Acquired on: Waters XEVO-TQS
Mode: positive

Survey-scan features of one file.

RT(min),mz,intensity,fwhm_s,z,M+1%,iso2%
4.38,737.449,5.5e7,66,-,-,-
4.38,737.897,5.5e7,37,-,-,-
4.38,737.257,5.4e7,160,-,-,-
4.38,737.769,5.4e7,46,-,-,-
4.38,737.961,5.2e7,51,-,-,-
4.38,737.705,5.2e7,59,-,-,-
4.38,738.089,5.2e7,34,-,-,-
4.38,738.025,5.1e7,38,-,-,-
4.38,737.385,5.1e7,65,-,-,-
4.38,737.513,5.0e7,63,-,-,-
4.38,737.321,5.0e7,101,-,-,-
4.38,737.641,4.8e7,39,-,-,-
4.38,738.281,3.8e7,21,-,-,-
4.38,487.621,3.2e7,6,-,-,-
4.40,694.628,3.3e7,13,-,-,-
4.44,832.818,3.2e7,235,-,-,-
4.44,305.628,3.2e7,8,-,-,-
4.46,832.946,3.1e7,42,-,-,-
4.65,832.690,3.0e7,8,-,-,-
4.66,487.621,3.0e7,13,-,-,-
4.66,535.885,3.0e7,22,-,-,-
4.66,760.235,2.9e7,9,-,-,-
4.68,832.882,2.9e7,7,-,-,-
4.70,833.010,2.8e7,7,-,-,-
4.82,457.727,3.1e7,15,-,-,-
4.82,535.821,2.8e7,15,-,-,-
4.89,686.371,3.2e7,63,-,-,-
4.91,832.754,3.1e7,51,-,-,-
4.91,737.833,3.1e7,8,-,-,-
4.93,536.141,2.8e7,17,-,-,-
4.95,686.435,3.1e7,30,-,-,-
4.95,536.013,2.9e7,17,-,-,-
4.97,832.562,3.0e7,8,-,-,-
4.97,832.626,2.9e7,27,-,-,-
4.97,535.949,2.9e7,10,-,-,-
5.06,832.370,2.7e7,7,-,-,-
5.08,612.313,2.8e7,6,-,-,-
5.10,694.564,2.8e7,23,-,-,-
5.20,832.882,2.9e7,29,-,-,-
5.22,760.235,3.1e7,113,-,-,-
5.27,409.397,3.4e7,29,-,-,-
5.35,457.727,3.2e7,29,-,-,-
5.39,832.242,3.0e7,8,-,-,-
5.39,832.690,2.9e7,38,-,-,-
5.45,831.602,3.0e7,57,-,-,-
5.45,832.946,3.0e7,17,-,-,-
5.45,409.397,3.0e7,10,-,-,-
5.45,535.949,3.0e7,27,-,-,-
5.52,612.313,3.2e7,14,-,-,-
5.52,535.821,3.0e7,53,-,-,-
5.52,716.262,2.7e7,17,-,-,-
5.54,535.885,3.2e7,43,-,-,-
5.56,737.449,2.8e7,5,-,-,-
5.58,832.242,3.1e7,15,-,-,-
5.58,737.385,2.7e7,13,-,-,-
5.67,536.141,2.9e7,13,-,-,-
5.69,457.727,2.8e7,14,-,-,-
5.71,832.690,2.8e7,16,-,-,-
5.71,832.562,2.8e7,35,-,-,-
5.77,832.306,2.8e7,23,-,-,-
5.79,734.248,3.7e7,123,-,-,-
5.79,409.397,3.1e7,10,-,-,-
5.81,832.754,3.0e7,18,-,-,-
5.83,832.626,2.7e7,16,-,-,-
5.84,833.074,2.8e7,17,-,-,-
5.88,737.385,2.8e7,24,-,-,-
5.94,832.370,2.9e7,32,-,-,-
5.96,832.498,2.8e7,25,-,-,-
6.00,833.010,3.0e7,32,-,-,-
6.02,832.242,3.1e7,56,-,-,-
6.02,686.435,3.0e7,10,-,-,-
6.04,612.313,2.8e7,25,-,-,-
6.05,832.434,2.8e7,8,-,-,-
6.05,736.488,2.8e7,23,-,-,-
6.07,536.013,2.9e7,113,-,-,-
6.07,832.690,2.9e7,29,-,-,-
6.07,832.946,2.9e7,40,-,-,-
6.17,712.486,3.0e7,6,-,-,-
6.17,833.010,2.7e7,7,-,-,-
6.23,716.198,3.3e7,9,-,-,-
6.30,737.385,3.2e7,7,-,-,-
6.32,734.312,3.3e7,18,-,-,-
6.34,832.626,2.9e7,38,-,-,-
6.34,737.449,2.9e7,17,-,-,-
6.38,535.885,3.2e7,114,-,-,-
6.42,737.321,3.3e7,70,-,-,-
6.42,716.198,3.1e7,42,-,-,-
6.49,457.727,3.1e7,9,-,-,-
6.53,535.821,3.2e7,26,-,-,-
6.55,408.757,3.4e7,162,-,-,-
6.55,832.306,3.0e7,9,-,-,-
6.55,832.946,2.8e7,9,-,-,-
6.55,408.693,2.7e7,11,-,-,-
6.61,736.488,2.8e7,31,-,-,-
6.64,832.562,2.9e7,22,-,-,-
6.74,832.754,3.1e7,54,-,-,-
6.74,832.690,2.9e7,22,-,-,-
6.76,536.077,2.9e7,85,-,-,-
6.80,334.692,2.9e7,17,-,-,-
6.82,832.946,2.9e7,16,-,-,-
6.82,487.685,2.7e7,16,-,-,-
6.83,694.564,3.2e7,30,-,-,-
6.83,240.074,2.9e7,11,-,-,-
6.83,240.266,2.8e7,16,-,-,-
6.89,536.205,2.8e7,9,-,-,-
7.06,832.306,2.9e7,7,-,-,-
7.08,832.434,2.9e7,8,-,-,-
7.12,832.882,3.1e7,115,-,-,-
7.12,832.754,2.9e7,47,-,-,-
7.12,832.242,2.9e7,9,-,-,-
7.12,694.564,2.9e7,15,-,-,-
7.12,612.313,2.8e7,11,-,-,-
7.12,832.946,2.8e7,24,-,-,-
7.14,716.198,3.1e7,10,-,-,-
7.16,734.312,3.0e7,13,-,-,-
7.16,686.435,2.9e7,9,-,-,-
7.23,737.321,2.9e7,42,-,-,-
7.27,686.499,2.7e7,10,-,-,-
7.29,832.306,2.8e7,9,-,-,-
7.31,831.602,3.5e7,117,-,-,-
7.31,536.141,2.8e7,45,-,-,-
7.33,714.342,3.0e7,35,-,-,-
7.39,832.498,2.7e7,10,-,-,-
7.41,686.435,3.2e7,50,-,-,-
7.41,694.564,3.0e7,14,-,-,-
7.43,832.626,2.8e7,8,-,-,-
7.43,832.370,2.8e7,8,-,-,-
7.44,686.371,3.3e7,241,-,-,-
7.46,831.538,2.8e7,10,-,-,-
7.48,612.313,2.7e7,13,-,-,-
7.48,716.198,2.7e7,9,-,-,-
7.58,832.882,3.1e7,43,-,-,-
7.58,535.821,2.9e7,38,-,-,-
7.58,334.692,2.8e7,33,-,-,-
7.60,832.946,3.0e7,133,-,-,-
7.69,832.562,2.9e7,14,-,-,-
7.69,832.306,2.5e7,8,-,-,-
7.73,535.757,2.6e7,7,-,-,-
7.75,760.235,2.9e7,9,-,-,-
7.79,536.077,2.8e7,10,-,-,-
7.83,612.313,3.0e7,11,-,-,-
7.84,712.486,3.1e7,119,-,-,-
7.84,832.498,2.8e7,11,-,-,-
7.88,409.461,2.8e7,18,-,-,-
7.90,457.727,3.2e7,17,-,-,-
7.90,694.564,3.0e7,32,-,-,-
7.92,716.198,2.7e7,7,-,-,-
7.94,832.690,2.9e7,26,-,-,-
7.96,536.141,3.0e7,17,-,-,-
7.98,737.321,3.0e7,19,-,-,-
7.98,536.013,2.9e7,54,-,-,-
8.05,536.077,2.9e7,13,-,-,-
8.19,832.690,2.9e7,15,-,-,-
8.19,714.342,2.7e7,10,-,-,-
8.22,832.370,2.6e7,10,-,-,-
8.24,612.313,2.9e7,27,-,-,-
8.26,832.626,2.9e7,47,-,-,-
8.30,535.885,3.0e7,57,-,-,-
8.30,832.434,2.8e7,27,-,-,-
8.32,833.010,2.9e7,64,-,-,-
8.32,832.562,2.8e7,32,-,-,-
8.32,536.077,2.7e7,8,-,-,-
8.32,686.435,2.6e7,11,-,-,-
8.36,833.074,2.8e7,19,-,-,-
8.42,832.242,3.0e7,58,-,-,-
8.43,832.306,2.7e7,10,-,-,-
8.45,536.077,3.1e7,17,-,-,-
8.47,535.949,2.9e7,35,-,-,-
8.47,831.538,2.9e7,34,-,-,-
8.49,833.010,3.2e7,10,-,-,-
8.49,536.141,2.7e7,15,-,-,-
8.53,334.692,2.9e7,41,-,-,-
8.59,535.821,2.9e7,43,-,-,-
8.61,832.434,2.8e7,8,-,-,-
8.66,737.321,2.9e7,25,-,-,-
8.66,734.312,2.8e7,10,-,-,-
8.68,536.141,2.7e7,8,-,-,-
8.72,716.134,3.0e7,31,-,-,-
8.72,535.757,2.8e7,15,-,-,-
8.76,240.266,2.8e7,9,-,-,-
8.80,833.010,2.6e7,6,-,-,-
8.89,832.690,2.9e7,16,-,-,-
8.89,686.435,2.9e7,7,-,-,-
8.89,716.198,2.8e7,8,-,-,-
8.99,760.235,3.0e7,82,-,-,-
9.04,833.010,2.6e7,9,-,-,-
9.06,833.906,2.8e7,9,-,-,-
9.10,832.754,3.0e7,93,-,-,-
9.12,334.692,2.7e7,5,-,-,-
9.14,832.498,3.2e7,62,-,-,-
9.14,832.690,2.9e7,8,-,-,-
9.14,833.074,2.7e7,29,-,-,-
9.18,240.202,2.7e7,13,-,-,-
9.20,832.306,2.8e7,30,-,-,-
9.23,535.821,2.6e7,14,-,-,-
9.27,686.499,3.2e7,22,-,-,-
9.27,833.010,2.8e7,11,-,-,-
9.33,535.949,3.1e7,34,-,-,-
9.37,240.330,2.8e7,8,-,-,-
9.42,408.693,2.6e7,10,-,-,-
